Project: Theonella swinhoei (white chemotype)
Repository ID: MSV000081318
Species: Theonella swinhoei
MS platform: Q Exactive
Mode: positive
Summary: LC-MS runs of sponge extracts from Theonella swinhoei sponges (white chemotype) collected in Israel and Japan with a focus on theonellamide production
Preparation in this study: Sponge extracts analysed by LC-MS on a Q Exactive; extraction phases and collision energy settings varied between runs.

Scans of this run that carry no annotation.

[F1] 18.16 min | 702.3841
STRONG, over 30% at m/z 191.1063 301.1988.
MEDIUM, 10 to 30% at m/z 129.0545.
WEAK, up to 10% at m/z 67.1007 75.9804 105.0338 118.0128 118.9108 190.0119 215.1281 231.8588 286.8347 307.1281 383.9417 567.4448.

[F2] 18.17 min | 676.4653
STRONG, over 30% at m/z 191.1064 192.1098 301.2005 302.2037.
MEDIUM, 10 to 30% at m/z 215.1277 449.2161 450.2205.
WEAK, up to 10% at m/z 105.0338 129.0545 147.0651 193.1121 216.1320 303.2063 426.1993 451.2261.

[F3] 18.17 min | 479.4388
STRONG, over 30% at m/z 423.3731 461.4276 479.4389.
MEDIUM, 10 to 30% at m/z 69.0451 227.1561 424.3787 462.4316.
WEAK, up to 10% at m/z 85.8789 88.0170 88.9469 157.8384 195.0038 206.8248 225.1413 264.8142 421.3595.

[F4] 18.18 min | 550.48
STRONG, over 30% at m/z 533.2786 550.4829.
MEDIUM, 10 to 30% at m/z 184.0732.
WEAK, up to 10% at m/z 85.0289.

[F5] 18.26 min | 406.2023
STRONG, over 30% at m/z 212.1181.
MEDIUM, 10 to 30% at m/z 213.1214 406.2020.
WEAK, up to 10% at m/z 195.0913 313.1444.

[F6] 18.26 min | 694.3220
STRONG, over 30% at m/z 149.0233 191.1065 235.0962 321.1693.
MEDIUM, 10 to 30% at m/z 192.1098 425.1953.
WEAK, up to 10% at m/z 69.0706 105.0338 236.1001 322.1725 426.1989.

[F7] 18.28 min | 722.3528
STRONG, over 30% at m/z 149.0231 191.1066.
MEDIUM, 10 to 30% at m/z 69.0706 92.1063 235.0961 321.1695 425.1945.
WEAK, up to 10% at m/z 105.0338.

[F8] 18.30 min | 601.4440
STRONG, over 30% at m/z 291.1934 601.4429.
MEDIUM, 10 to 30% at m/z 191.1064.
WEAK, up to 10% at m/z 61.9791 89.0605 91.9768 113.8996 130.9998 133.0857 167.8215 229.1445 292.1969 311.2557 347.2184 367.2685 382.9440 532.9266.

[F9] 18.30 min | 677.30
STRONG, over 30% at m/z 149.0232 150.0263 191.1064 235.0961 321.1689 405.2273 406.2303 407.2325.
MEDIUM, 10 to 30% at m/z 105.0338 192.1096 236.0995 425.1957.
WEAK, up to 10% at m/z 151.0274 193.1109 322.1728 408.2369 641.3231.

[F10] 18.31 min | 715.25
STRONG, over 30% at m/z 575.5030.
MEDIUM, 10 to 30% at m/z 715.2520.

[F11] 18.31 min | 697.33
STRONG, over 30% at m/z 149.0232 191.1065 192.1099 235.0961 236.0996 321.1696 322.1728 427.2025.
MEDIUM, 10 to 30% at m/z 105.0339 150.0267 193.1118 237.1023 323.1761 425.1953 426.1982.
WEAK, up to 10% at m/z 106.0373 151.0282.

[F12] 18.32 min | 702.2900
STRONG, over 30% at m/z 149.0232 702.2870.
MEDIUM, 10 to 30% at m/z 191.1066 405.2272.
WEAK, up to 10% at m/z 105.0341 192.1099 235.0956 272.9197 340.1413 406.2300 700.2776.

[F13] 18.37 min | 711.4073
STRONG, over 30% at m/z 711.4062.
MEDIUM, 10 to 30% at m/z 164.0081 571.4688.
WEAK, up to 10% at m/z 50.9577 120.9657 188.2039 197.0787 201.8337 280.8405 297.0403 313.8666 549.4847.

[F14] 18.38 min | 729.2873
STRONG, over 30% at m/z 729.2875.
MEDIUM, 10 to 30% at m/z 92.0999.
WEAK, up to 10% at m/z 56.3075 61.6496 63.2495 63.6535 74.7227 84.2694 120.4535 173.2458 226.4732 254.4248 531.2386.

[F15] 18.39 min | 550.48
STRONG, over 30% at m/z 533.2782.
MEDIUM, 10 to 30% at m/z 550.4827.
WEAK, up to 10% at m/z 85.0288 184.0731.

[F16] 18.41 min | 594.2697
STRONG, over 30% at m/z 105.0337 191.1065 221.1169 455.2058.
MEDIUM, 10 to 30% at m/z 99.0809 192.1095 222.1201 357.1320 456.2079.
WEAK, up to 10% at m/z 92.1068 149.0229 325.1451.

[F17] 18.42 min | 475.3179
STRONG, over 30% at m/z 475.3161.
MEDIUM, 10 to 30% at m/z 363.1719.
WEAK, up to 10% at m/z 51.0130 89.0600 96.0802 107.9671 121.0664 123.1259 156.0001 219.1361 308.1148 364.1768 458.3591.

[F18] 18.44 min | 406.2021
STRONG, over 30% at m/z 212.1180.
MEDIUM, 10 to 30% at m/z 213.1217 406.2025.
WEAK, up to 10% at m/z 313.1441.

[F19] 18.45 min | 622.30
STRONG, over 30% at m/z 92.1064.
MEDIUM, 10 to 30% at m/z 124.1657 191.1069 245.7268 310.7636 311.2181 396.8205 609.2111.

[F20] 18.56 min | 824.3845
STRONG, over 30% at m/z 321.1692.
MEDIUM, 10 to 30% at m/z 235.0957 322.1722.
WEAK, up to 10% at m/z 69.0706 167.0338 253.1073 469.1864.

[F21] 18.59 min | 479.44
STRONG, over 30% at m/z 423.3755 461.4254 479.4379.
MEDIUM, 10 to 30% at m/z 107.9674 227.1568 461.3356 462.3430.
WEAK, up to 10% at m/z 72.9071 184.1042 220.7733 325.7584 421.3601 434.2820 462.4273.

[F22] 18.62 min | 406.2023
STRONG, over 30% at m/z 212.1180.
MEDIUM, 10 to 30% at m/z 213.1212 406.2019.
WEAK, up to 10% at m/z 195.0911 313.1440 373.3080.

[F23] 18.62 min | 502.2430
STRONG, over 30% at m/z 129.0911 191.1064 363.1789.
MEDIUM, 10 to 30% at m/z 69.0705 105.0339 192.1105.
WEAK, up to 10% at m/z 357.1345.

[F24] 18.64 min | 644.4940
STRONG, over 30% at m/z 89.0602 133.0859 177.1124.
MEDIUM, 10 to 30% at m/z 92.0998.
WEAK, up to 10% at m/z 83.9083 119.1245 272.8252 542.0286 608.6179.

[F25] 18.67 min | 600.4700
STRONG, over 30% at m/z 89.0602 133.0859 177.1119 291.1932.
MEDIUM, 10 to 30% at m/z 92.0997 347.2193 415.2526.
WEAK, up to 10% at m/z 107.9669 134.8545 287.9572 325.7463 374.7838 513.5776.

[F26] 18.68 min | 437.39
STRONG, over 30% at m/z 89.0601 133.0858 239.1488 437.3911.
MEDIUM, 10 to 30% at m/z 177.1123.
WEAK, up to 10% at m/z 92.9957 107.9671 121.1397 151.0973 178.2091 183.8615 241.9371 381.3264 387.3451 421.3497.

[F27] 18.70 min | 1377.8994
STRONG, over 30% at m/z 1377.9000.
MEDIUM, 10 to 30% at m/z 709.4474.
WEAK, up to 10% at m/z 136.0994 172.8811 221.0305 259.1212 455.4953 513.2452 691.4302 710.4570 887.5408.

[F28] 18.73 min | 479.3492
STRONG, over 30% at m/z 479.3495.
MEDIUM, 10 to 30% at m/z 107.9670 423.3778 461.4288.
WEAK, up to 10% at m/z 54.0631 86.1042 203.1478 227.1571 461.3428 462.3382 462.4306.

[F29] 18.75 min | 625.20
STRONG, over 30% at m/z 625.2038.
WEAK, up to 10% at m/z 92.0998 111.9887 145.1042 322.0372 562.4417 623.4858.

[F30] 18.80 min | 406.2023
STRONG, over 30% at m/z 212.1180.
MEDIUM, 10 to 30% at m/z 213.1215 406.2028.
WEAK, up to 10% at m/z 195.0916 313.1435.

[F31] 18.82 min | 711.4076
STRONG, over 30% at m/z 711.4060.
MEDIUM, 10 to 30% at m/z 164.0080.
WEAK, up to 10% at m/z 293.1626 343.8554 506.8532 571.4690.

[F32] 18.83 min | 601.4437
STRONG, over 30% at m/z 89.0601 133.0858 291.1930 601.4426.
MEDIUM, 10 to 30% at m/z 177.1116 347.2163.
WEAK, up to 10% at m/z 87.0444 92.0998 134.0889 292.1948 415.2517.

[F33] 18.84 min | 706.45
STRONG, over 30% at m/z 221.1169 395.2419 495.2604 671.4133 672.4182.
MEDIUM, 10 to 30% at m/z 277.1795 396.2445.
WEAK, up to 10% at m/z 120.0152 143.1239 172.9566 458.8183 637.9500.

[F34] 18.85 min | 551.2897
STRONG, over 30% at m/z 533.2784.
MEDIUM, 10 to 30% at m/z 534.2809 551.2885.
WEAK, up to 10% at m/z 78.0995 85.0291 92.1002 141.0715 177.0914 248.9591 359.1943.

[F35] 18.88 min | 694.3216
STRONG, over 30% at m/z 191.1064 321.1693.
MEDIUM, 10 to 30% at m/z 192.1099 235.0963 322.1727.
WEAK, up to 10% at m/z 69.0706 105.0338 167.0336 253.1067 469.1864.

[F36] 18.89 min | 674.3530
STRONG, over 30% at m/z 191.1066 235.0964 425.1956.
MEDIUM, 10 to 30% at m/z 69.0705 105.0337 192.1103 215.1279 301.2010 321.1695 357.1338 426.1988 449.2151.
WEAK, up to 10% at m/z 92.0999 129.0545 147.0650 450.2222 535.2886.

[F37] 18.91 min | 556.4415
STRONG, over 30% at m/z 89.0602 133.0860 177.1119.
MEDIUM, 10 to 30% at m/z 371.2260.
WEAK, up to 10% at m/z 90.0636.

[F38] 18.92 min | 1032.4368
STRONG, over 30% at m/z 191.1062.
MEDIUM, 10 to 30% at m/z 105.0341 303.1596 659.2883.
WEAK, up to 10% at m/z 186.1765 192.1115 235.0959 417.4500 425.1986.

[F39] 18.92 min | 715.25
STRONG, over 30% at m/z 575.5021 715.2491.

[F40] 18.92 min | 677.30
STRONG, over 30% at m/z 191.1064 192.1098 321.1686 426.1984 427.2014.
MEDIUM, 10 to 30% at m/z 105.0338 193.1125 235.0967 236.0992 322.1738 425.1963 450.2196 451.2211 641.3227.
WEAK, up to 10% at m/z 106.0369 323.1740 449.2176 537.2974.

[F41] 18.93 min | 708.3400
STRONG, over 30% at m/z 191.1063 237.1113 321.1691.
MEDIUM, 10 to 30% at m/z 293.1738 294.1781 616.3546.
WEAK, up to 10% at m/z 105.0338 167.0342 192.1100 235.0957 238.1158 322.1737 425.3445 469.1875 551.3274 615.3569 617.3558 672.4245.

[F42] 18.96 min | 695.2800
STRONG, over 30% at m/z 191.1062 321.1689.
MEDIUM, 10 to 30% at m/z 105.0337 192.1096 235.0962 253.1068 322.1721 469.1850.
WEAK, up to 10% at m/z 149.0231 167.0338 470.1894.

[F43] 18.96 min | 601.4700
STRONG, over 30% at m/z 89.0602 133.0858 177.1117 291.1923 347.2188.
MEDIUM, 10 to 30% at m/z 92.0999 415.2518.
WEAK, up to 10% at m/z 144.1298 156.0669 206.0295 292.1960 308.7676 365.1815 541.8976 546.1347.

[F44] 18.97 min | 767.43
STRONG, over 30% at m/z 577.5184 578.5212 767.4331.
MEDIUM, 10 to 30% at m/z 699.2754.
WEAK, up to 10% at m/z 365.1068 700.2846.

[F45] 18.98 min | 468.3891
STRONG, over 30% at m/z 89.0602 133.0859 283.1743.
MEDIUM, 10 to 30% at m/z 177.1120.
WEAK, up to 10% at m/z 195.1227 239.1488 284.1781.

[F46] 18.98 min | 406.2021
STRONG, over 30% at m/z 212.1180.
MEDIUM, 10 to 30% at m/z 213.1217 406.2023.
WEAK, up to 10% at m/z 195.0919 313.1442.

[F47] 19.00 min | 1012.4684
STRONG, over 30% at m/z 191.1062.
MEDIUM, 10 to 30% at m/z 105.0340 235.0962 405.2266 425.1934 639.3140.
WEAK, up to 10% at m/z 104.8945 167.1757 192.1103 263.8438 303.1612 591.9726 745.8261 787.1282 996.7654.

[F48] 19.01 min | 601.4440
STRONG, over 30% at m/z 291.1925 601.4422.
MEDIUM, 10 to 30% at m/z 89.0603 133.0857 347.2184.
WEAK, up to 10% at m/z 83.0810 177.1125 279.3051 292.1965 312.7246.

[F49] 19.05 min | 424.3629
STRONG, over 30% at m/z 89.0602 133.0860 239.1487.
MEDIUM, 10 to 30% at m/z 151.0966 177.1122.
WEAK, up to 10% at m/z 71.0860 134.0895 195.1227 240.1513.

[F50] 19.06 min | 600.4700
STRONG, over 30% at m/z 89.0602 133.0858 177.1120 291.1922 347.2186.
MEDIUM, 10 to 30% at m/z 415.2508.
WEAK, up to 10% at m/z 85.9372 92.1001 156.8473 476.7343.

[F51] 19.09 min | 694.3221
STRONG, over 30% at m/z 149.0231 425.1951.
MEDIUM, 10 to 30% at m/z 191.1066 235.0960 357.1319 426.1977.
WEAK, up to 10% at m/z 69.0706 105.0336 150.0266.

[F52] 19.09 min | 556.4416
STRONG, over 30% at m/z 89.0602 133.0859.
MEDIUM, 10 to 30% at m/z 177.1121.
WEAK, up to 10% at m/z 73.8839 90.0642 156.1302 215.1295 242.9283 313.1606 371.2280 437.2413 476.0906 519.4534.

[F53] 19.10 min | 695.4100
STRONG, over 30% at m/z 149.0231 425.1950 426.1983 695.4113.
MEDIUM, 10 to 30% at m/z 191.1061 235.0961.
WEAK, up to 10% at m/z 150.0267 236.0986 357.1323 427.2002 659.2847 660.2867.

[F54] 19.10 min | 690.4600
STRONG, over 30% at m/z 395.2437 543.2949 549.4880 550.4914 599.3564.
MEDIUM, 10 to 30% at m/z 221.1170 267.1223 323.1844 367.1369 544.2975 561.3035 600.3589.
WEAK, up to 10% at m/z 133.0858 277.1790 655.4155 677.3738.

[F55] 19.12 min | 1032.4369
STRONG, over 30% at m/z 191.1063 425.1949.
MEDIUM, 10 to 30% at m/z 105.0337 357.1326 426.1987.
WEAK, up to 10% at m/z 235.0962 659.2852.

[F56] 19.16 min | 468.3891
STRONG, over 30% at m/z 89.0602 133.0858 283.1751.
MEDIUM, 10 to 30% at m/z 177.1119.
WEAK, up to 10% at m/z 92.1002 195.1230.

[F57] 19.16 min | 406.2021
STRONG, over 30% at m/z 212.1178.
MEDIUM, 10 to 30% at m/z 213.1212 406.2021.
WEAK, up to 10% at m/z 313.1449.

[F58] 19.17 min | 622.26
STRONG, over 30% at m/z 191.1063 249.1114.
MEDIUM, 10 to 30% at m/z 92.0991 250.1148.
WEAK, up to 10% at m/z 105.0336 163.0387 358.7406 367.2462 433.2722 529.3041 585.8246.

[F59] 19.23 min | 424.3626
STRONG, over 30% at m/z 89.0601 133.0859 239.1485.
MEDIUM, 10 to 30% at m/z 177.1124.
WEAK, up to 10% at m/z 57.0708 71.0863 92.0992 95.0163 96.9960 134.0894 137.0629 151.0963 195.1232 239.1717 240.1521 407.3307.

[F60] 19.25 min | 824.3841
STRONG, over 30% at m/z 149.0231 235.0960 321.1699 383.1122 469.1859.
MEDIUM, 10 to 30% at m/z 69.0704 217.0869 253.1069 322.1706 703.2766.
WEAK, up to 10% at m/z 199.0743 200.9055 217.1071 470.1904 632.3113 645.5426.
